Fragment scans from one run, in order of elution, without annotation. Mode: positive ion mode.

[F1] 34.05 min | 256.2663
88.079 100 / 116.126 26 / 139.108 21 / 172.217 33 / 186.190 19
206.224 24 / 211.196 23 / 228.209 31 / 228.941 16 / 238.280 34

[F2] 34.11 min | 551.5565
270.271 73 / 282.288 100 / 283.064 4 / 299.070 6 / 333.332 6
334.249 5 / 491.553 5 / 495.302 14 / 533.527 20 / 543.608 4

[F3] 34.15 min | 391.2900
149.021 69 / 167.071 20 / 195.141 8 / 253.283 6 / 260.980 16
279.133 100 / 331.297 5 / 335.185 5 / 373.360 32

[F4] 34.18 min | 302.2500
190.114 20 / 192.173 18 / 212.019 25 / 227.086 14 / 239.235 17
241.275 55 / 242.190 13 / 257.262 13 / 284.238 99 / 285.270 100

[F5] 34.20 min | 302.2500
162.091 17 / 214.216 35 / 228.250 26 / 241.306 55 / 259.223 19
267.221 25 / 284.312 100 / 285.209 78 / 286.018 31 / 293.010 58

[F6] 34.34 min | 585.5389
311.332 30 / 372.033 34 / 373.119 62 / 374.124 100 / 480.506 28
522.634 29 / 550.487 26 / 567.314 86 / 568.534 96 / 577.255 93

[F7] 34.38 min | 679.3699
396.724 26 / 475.315 43 / 533.640 28 / 540.452 55 / 550.555 38
621.462 57 / 648.308 30 / 661.532 100 / 662.568 83 / 668.117 26

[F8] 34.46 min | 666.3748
271.208 7 / 279.117 9 / 335.180 11 / 433.158 5 / 453.127 7
509.190 42 / 565.253 16 / 621.316 100

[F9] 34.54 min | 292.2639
151.138 16 / 153.171 17 / 177.857 13 / 208.185 13 / 232.255 28
233.264 26 / 236.224 22 / 257.284 45 / 264.233 25 / 275.273 100

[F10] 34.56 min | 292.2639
151.066 19 / 189.120 15 / 205.171 13 / 232.190 15 / 234.091 17
236.220 39 / 256.800 15 / 274.210 100 / 275.205 68 / 283.228 14

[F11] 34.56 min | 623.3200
147.118 4 / 148.121 2 / 245.000 3 / 321.031 1 / 377.095 2
378.097 3 / 433.158 13 / 434.161 25 / 435.163 13 / 623.323 100

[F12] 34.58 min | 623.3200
311.263 22 / 417.133 61 / 433.112 16 / 434.129 23 / 510.224 25
511.229 35 / 566.294 31 / 567.256 100 / 614.334 40 / 623.314 61

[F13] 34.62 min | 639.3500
394.092 7 / 395.096 7 / 526.189 11 / 527.189 22 / 582.250 22
583.253 100

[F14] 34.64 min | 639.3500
433.171 6 / 582.350 20 / 583.307 100 / 584.236 5 / 622.420 19

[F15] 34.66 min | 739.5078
170.102 4 / 203.177 6 / 219.138 69 / 220.027 4 / 303.158 13
388.312 4 / 521.372 100 / 522.288 8 / 549.417 5 / 721.552 15

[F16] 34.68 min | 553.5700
270.210 100 / 272.287 8 / 282.229 11 / 284.234 92 / 284.951 9
297.160 7 / 334.751 10 / 481.418 20 / 535.455 28 / 537.506 7

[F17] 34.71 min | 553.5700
270.292 100 / 271.337 18 / 284.283 91 / 383.333 4 / 481.457 12
495.259 5 / 509.052 4 / 535.477 26 / 536.442 11 / 537.234 5

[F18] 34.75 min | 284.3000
102.105 6 / 266.217 42 / 267.241 100

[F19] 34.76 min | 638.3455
337.027 4 / 393.090 8 / 394.093 7 / 525.185 7 / 526.188 28
581.247 14 / 582.251 100

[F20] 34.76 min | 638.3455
581.351 16 / 582.323 100 / 621.306 14

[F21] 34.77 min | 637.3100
393.091 7 / 525.185 21 / 581.249 100 / 637.310 33

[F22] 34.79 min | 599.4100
120.983 5 / 179.049 7 / 219.176 93 / 220.180 100 / 221.182 35

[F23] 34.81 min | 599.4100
219.126 91 / 220.147 100 / 221.179 41 / 525.312 5 / 526.283 11
582.218 42

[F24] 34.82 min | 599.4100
219.139 97 / 220.132 100 / 221.136 47 / 525.253 5 / 526.323 10
581.301 10 / 582.351 37

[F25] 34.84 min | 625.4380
219.241 100 / 406.269 17 / 407.226 16 / 418.269 43 / 419.311 33
436.792 15 / 568.386 29 / 569.261 48 / 607.749 15 / 616.505 40

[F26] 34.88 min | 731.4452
195.087 5 / 385.295 6 / 525.305 4 / 633.620 5 / 658.417 31
664.928 5 / 674.140 4 / 675.405 41 / 713.470 18 / 714.402 100

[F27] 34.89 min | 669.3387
181.028 16 / 245.096 7 / 283.112 12 / 313.123 25 / 369.186 100
557.211 49 / 613.274 98 / 624.323 5 / 669.337 60

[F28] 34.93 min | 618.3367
335.726 54 / 369.370 54 / 370.316 54 / 485.449 39 / 560.482 66
561.499 65 / 562.519 54 / 600.172 100 / 601.274 96 / 608.340 90

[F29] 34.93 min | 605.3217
159.082 14 / 166.024 29 / 215.145 19 / 223.054 18 / 271.208 54
279.117 100 / 297.128 20 / 335.180 46 / 385.196 15 / 386.200 15

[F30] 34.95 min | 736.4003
213.127 8 / 356.125 12 / 546.262 100 / 736.399 35

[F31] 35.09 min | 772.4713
489.437 51 / 566.359 33 / 687.242 53 / 709.598 55 / 716.514 100
728.969 48 / 737.243 37 / 754.609 65 / 755.465 53 / 763.044 40

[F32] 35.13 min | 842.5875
271.176 10 / 560.280 14 / 573.531 10 / 587.440 13 / 641.128 12
753.351 100 / 821.995 15 / 824.055 23 / 825.370 62 / 826.350 13

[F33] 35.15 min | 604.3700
166.064 46 / 279.157 51 / 335.226 48 / 384.239 35 / 385.299 100
386.236 87 / 399.244 26 / 493.301 27 / 546.392 54 / 549.127 47

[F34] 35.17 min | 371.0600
116.969 12 / 195.038 100 / 268.952 7 / 311.000 10 / 329.010 12
353.047 4 / 371.058 7

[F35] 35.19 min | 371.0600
160.088 6 / 194.959 23 / 259.197 12 / 268.969 6 / 294.991 12
311.014 12 / 328.962 100 / 353.199 26 / 354.368 5 / 355.056 64

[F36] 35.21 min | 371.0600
195.002 22 / 211.114 5 / 259.172 12 / 295.084 15 / 299.159 6
311.097 10 / 328.989 100 / 353.182 27 / 354.330 5 / 355.170 72

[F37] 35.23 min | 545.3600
150.084 15 / 317.708 16 / 387.105 16 / 412.295 22 / 463.183 15
482.419 37 / 485.322 21 / 510.580 20 / 513.496 43 / 527.689 100

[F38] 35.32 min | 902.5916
485.384 14 / 486.382 16 / 499.348 13 / 603.679 50 / 667.396 19
752.748 20 / 773.973 15 / 871.435 17 / 884.843 46 / 885.748 100

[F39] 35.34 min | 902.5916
277.168 11 / 284.168 9 / 485.356 10 / 591.627 9 / 603.597 50
621.591 10 / 635.433 13 / 831.423 9 / 860.608 17 / 885.698 100

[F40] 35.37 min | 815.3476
194.951 100 / 219.175 9 / 559.535 5 / 658.434 5 / 686.208 9
748.208 6 / 780.501 5 / 784.492 6 / 797.435 8 / 798.731 7

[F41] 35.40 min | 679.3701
311.361 28 / 395.443 19 / 461.273 50 / 491.552 33 / 505.467 33
621.457 57 / 661.491 66 / 662.531 100 / 670.563 32 / 674.264 36

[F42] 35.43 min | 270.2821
158.108 100 / 172.158 8 / 210.045 6 / 214.169 4 / 220.144 6
224.019 5 / 238.203 8 / 252.157 21 / 253.243 14

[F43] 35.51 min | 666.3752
271.208 7 / 279.117 8 / 335.180 10 / 433.158 4 / 453.127 6
509.190 39 / 565.253 16 / 621.316 100

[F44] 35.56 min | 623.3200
361.101 9 / 417.145 68 / 433.143 11 / 434.153 19 / 435.233 10
510.209 22 / 511.221 35 / 566.217 32 / 567.273 100 / 623.320 58

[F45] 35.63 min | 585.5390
311.285 52 / 384.877 21 / 522.308 27 / 554.707 24 / 561.008 29
563.039 37 / 567.684 100 / 568.587 39 / 576.739 65 / 577.476 62

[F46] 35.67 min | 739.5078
219.103 22 / 303.078 16 / 521.342 100 / 522.367 4 / 721.615 5

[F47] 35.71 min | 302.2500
174.178 27 / 190.207 43 / 241.238 88 / 243.137 29 / 256.922 24
260.192 24 / 267.074 72 / 270.197 40 / 284.149 100 / 285.112 96

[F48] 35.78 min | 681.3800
195.005 22 / 355.876 27 / 546.875 25 / 621.428 23 / 622.469 100
623.604 31 / 635.460 46 / 636.382 43 / 664.585 42 / 673.055 31

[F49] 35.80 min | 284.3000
137.166 5 / 158.108 7 / 167.024 8 / 213.199 5 / 228.250 5
247.227 6 / 248.187 37 / 249.230 65 / 266.252 58 / 267.243 100

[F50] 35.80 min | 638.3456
337.026 4 / 353.191 5 / 393.090 9 / 394.093 8 / 525.183 9
526.187 27 / 581.245 14 / 582.250 100

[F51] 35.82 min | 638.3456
581.272 15 / 582.248 100 / 621.346 14

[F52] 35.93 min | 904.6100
311.379 7 / 347.297 7 / 383.438 8 / 743.400 9 / 748.510 8
799.303 14 / 840.216 11 / 846.412 35 / 868.478 13 / 887.673 100

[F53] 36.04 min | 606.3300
241.039 24 / 271.252 26 / 272.231 46 / 279.049 34 / 280.057 31
297.103 17 / 335.122 82 / 336.125 92 / 494.229 23 / 550.248 100

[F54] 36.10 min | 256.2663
97.129 21 / 133.091 22 / 180.133 15 / 186.121 23 / 197.112 18
197.888 29 / 220.278 21 / 224.134 16 / 238.173 66 / 239.206 100

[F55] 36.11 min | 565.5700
271.169 11 / 281.276 14 / 282.238 45 / 283.351 6 / 284.263 28
299.354 5 / 309.278 14 / 335.200 14 / 453.187 5 / 509.208 100

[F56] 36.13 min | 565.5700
271.233 8 / 279.205 6 / 281.295 10 / 282.302 32 / 309.348 11
335.246 18 / 453.122 9 / 509.217 100 / 510.284 7 / 547.538 4

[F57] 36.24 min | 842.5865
523.466 35 / 545.780 45 / 585.598 48 / 599.410 57 / 624.703 64
783.058 49 / 821.742 100 / 824.524 86 / 825.153 34 / 832.850 38

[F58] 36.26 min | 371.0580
194.996 19 / 294.941 8 / 310.976 7 / 328.992 100 / 353.055 28
355.062 32

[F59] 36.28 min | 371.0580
195.048 23 / 203.106 5 / 241.027 5 / 259.224 11 / 268.943 7
295.007 10 / 311.176 7 / 329.008 100 / 353.279 33 / 355.068 49

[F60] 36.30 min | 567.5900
284.262 100 / 311.309 7 / 495.389 23 / 509.605 6 / 511.266 13
532.689 5 / 549.505 15 / 550.523 11

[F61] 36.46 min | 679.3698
380.771 57 / 419.697 100 / 479.236 78 / 484.960 66 / 500.486 57
633.366 63 / 653.405 55 / 657.189 55 / 661.659 98 / 662.562 54

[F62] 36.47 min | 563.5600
117.011 100 / 533.166 18

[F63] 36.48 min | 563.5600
282.293 28 / 533.207 100 / 534.192 19

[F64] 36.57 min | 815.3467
177.131 4 / 194.985 100 / 219.277 5 / 622.730 4 / 797.607 49
798.615 26 / 799.618 6

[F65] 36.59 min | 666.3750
271.208 7 / 279.117 9 / 335.180 10 / 433.158 5 / 453.126 6
509.190 37 / 565.253 16 / 621.316 100

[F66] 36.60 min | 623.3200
147.118 3 / 148.121 2 / 190.169 1 / 244.999 2 / 377.095 2
378.097 2 / 433.158 11 / 434.161 21 / 435.164 10 / 623.323 100

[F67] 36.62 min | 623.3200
335.228 8 / 336.205 8 / 417.198 32 / 433.209 26 / 434.219 43
435.222 11 / 510.280 26 / 511.253 35 / 566.348 35 / 567.326 100

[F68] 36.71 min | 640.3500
388.241 8 / 433.228 10 / 434.198 14 / 582.522 6 / 583.408 17
584.314 71 / 585.328 6 / 596.524 5 / 622.577 17 / 623.525 100

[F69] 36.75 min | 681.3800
619.752 5 / 621.460 12 / 622.377 100 / 625.407 7 / 663.448 10

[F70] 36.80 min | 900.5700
521.294 20 / 565.522 20 / 601.635 33 / 603.562 35 / 621.416 100
633.199 26 / 706.104 18 / 746.659 27 / 883.039 29 / 883.961 16

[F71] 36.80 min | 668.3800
279.117 4 / 280.120 5 / 336.183 5 / 454.130 4 / 455.133 5
510.194 20 / 511.196 29 / 567.259 11 / 622.319 12 / 623.323 100

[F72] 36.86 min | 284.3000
88.081 6 / 97.109 9 / 151.132 5 / 164.194 5 / 172.178 7
199.226 6 / 228.212 5 / 249.195 60 / 266.254 21 / 267.295 100

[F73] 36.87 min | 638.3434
393.092 11 / 394.093 6 / 411.692 5 / 421.460 5 / 509.168 10
525.186 9 / 526.186 20 / 581.247 12 / 582.250 100 / 621.310 9

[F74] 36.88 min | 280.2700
245.206 39 / 262.328 7 / 263.229 100 / 280.273 10

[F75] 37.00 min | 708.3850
279.120 8 / 291.249 13 / 292.250 16 / 335.179 10 / 509.193 33
551.336 10 / 565.259 8 / 621.315 100 / 667.240 8 / 678.359 13

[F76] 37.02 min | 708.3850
621.311 100 / 663.615 11 / 667.248 12

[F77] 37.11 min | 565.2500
159.082 9 / 215.145 23 / 223.054 29 / 271.208 39 / 279.117 45
335.180 29 / 377.094 11 / 453.128 32 / 509.190 100 / 565.254 68

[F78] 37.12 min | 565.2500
215.141 4 / 271.147 12 / 279.048 8 / 335.125 19 / 453.097 9
509.155 100

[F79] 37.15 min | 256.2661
101.991 9 / 123.137 9 / 157.140 10 / 179.956 21 / 214.229 12
220.230 27 / 222.120 11 / 224.122 14 / 238.173 100 / 239.239 7

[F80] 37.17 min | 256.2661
88.108 34 / 130.135 13 / 139.130 17 / 158.139 15 / 178.188 13
213.966 18 / 224.283 15 / 228.184 14 / 238.233 100 / 239.186 12

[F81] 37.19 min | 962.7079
311.291 98 / 355.284 4 / 443.345 8 / 901.822 4 / 944.994 11
945.698 100

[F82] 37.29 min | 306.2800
165.164 9 / 187.142 8 / 227.009 6 / 245.263 7 / 247.266 46
264.272 9 / 271.138 33 / 278.254 9 / 288.255 100 / 289.225 25

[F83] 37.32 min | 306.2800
151.192 13 / 152.025 13 / 212.112 10 / 221.176 11 / 247.267 60
265.268 18 / 278.299 22 / 288.236 100 / 289.251 68 / 297.951 12

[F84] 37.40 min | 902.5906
273.175 20 / 348.336 35 / 603.592 92 / 691.800 25 / 779.297 29
833.472 19 / 867.390 29 / 884.717 36 / 885.718 100 / 893.660 29

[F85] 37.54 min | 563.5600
282.315 100 / 507.062 4 / 527.581 4 / 533.227 8 / 545.408 14

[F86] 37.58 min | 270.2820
158.155 20 / 270.282 100

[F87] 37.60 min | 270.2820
158.134 100 / 225.136 5 / 229.252 6 / 234.223 4 / 251.936 20
253.118 12

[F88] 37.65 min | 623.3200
147.118 2 / 148.122 2 / 244.999 2 / 296.115 1 / 377.096 2
378.098 2 / 433.158 9 / 434.161 19 / 435.164 10 / 623.323 100

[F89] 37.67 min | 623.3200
336.210 10 / 337.233 9 / 417.119 52 / 433.216 15 / 434.166 30
435.149 12 / 510.211 20 / 511.197 35 / 566.307 30 / 567.253 100

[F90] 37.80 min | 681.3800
195.179 16 / 621.405 37 / 622.384 100 / 623.424 15 / 633.533 9
636.417 18 / 637.494 20 / 663.330 40 / 664.422 11 / 665.463 10

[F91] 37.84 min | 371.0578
194.942 22 / 259.235 10 / 269.055 5 / 294.970 9 / 310.918 15
328.973 100 / 352.674 7 / 353.306 19 / 355.046 34

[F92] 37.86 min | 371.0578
194.942 24 / 241.202 5 / 259.162 12 / 268.883 7 / 295.014 9
310.916 7 / 328.955 100 / 353.057 28 / 354.954 39 / 371.054 8

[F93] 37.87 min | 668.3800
336.184 5 / 510.193 10 / 511.196 16 / 566.258 5 / 567.259 17
622.318 11 / 623.322 100

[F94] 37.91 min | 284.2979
116.091 7 / 139.154 10 / 172.156 15 / 185.208 7 / 186.186 12
224.163 9 / 247.246 18 / 249.257 61 / 266.295 52 / 267.321 100

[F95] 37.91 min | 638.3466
165.033 11 / 297.128 7 / 353.190 52 / 354.194 45 / 525.225 7
526.231 13 / 581.287 24 / 582.212 8 / 582.294 66 / 638.352 100

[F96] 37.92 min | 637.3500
165.033 12 / 241.065 6 / 297.128 9 / 353.191 85 / 393.090 5
525.165 7 / 525.230 16 / 581.212 14 / 581.293 80 / 637.349 100

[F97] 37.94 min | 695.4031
165.031 10 / 297.128 9 / 302.952 6 / 315.346 5 / 327.657 6
353.190 80 / 525.220 20 / 558.702 6 / 581.284 100 / 637.346 89

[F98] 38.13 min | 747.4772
221.138 58 / 356.053 40 / 399.839 44 / 612.890 49 / 637.418 50
663.872 36 / 695.025 72 / 729.232 43 / 730.209 52 / 739.278 100

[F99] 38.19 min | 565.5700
271.145 11 / 279.144 4 / 281.252 8 / 282.225 28 / 284.261 17
309.301 7 / 335.141 16 / 453.165 5 / 509.166 100 / 547.642 5

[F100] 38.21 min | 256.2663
88.100 56 / 95.989 27 / 130.043 26 / 167.084 26 / 201.134 34
219.094 26 / 221.283 65 / 228.271 49 / 238.227 85 / 239.252 100

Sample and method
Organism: Mus musculus
Mass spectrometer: LTQ Orbitrap Velos
Preparation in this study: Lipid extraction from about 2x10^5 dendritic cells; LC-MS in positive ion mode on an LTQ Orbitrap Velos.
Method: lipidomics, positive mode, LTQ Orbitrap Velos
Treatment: mock inoculum
Time: 24 h
Material: dendritic cells
Dataset: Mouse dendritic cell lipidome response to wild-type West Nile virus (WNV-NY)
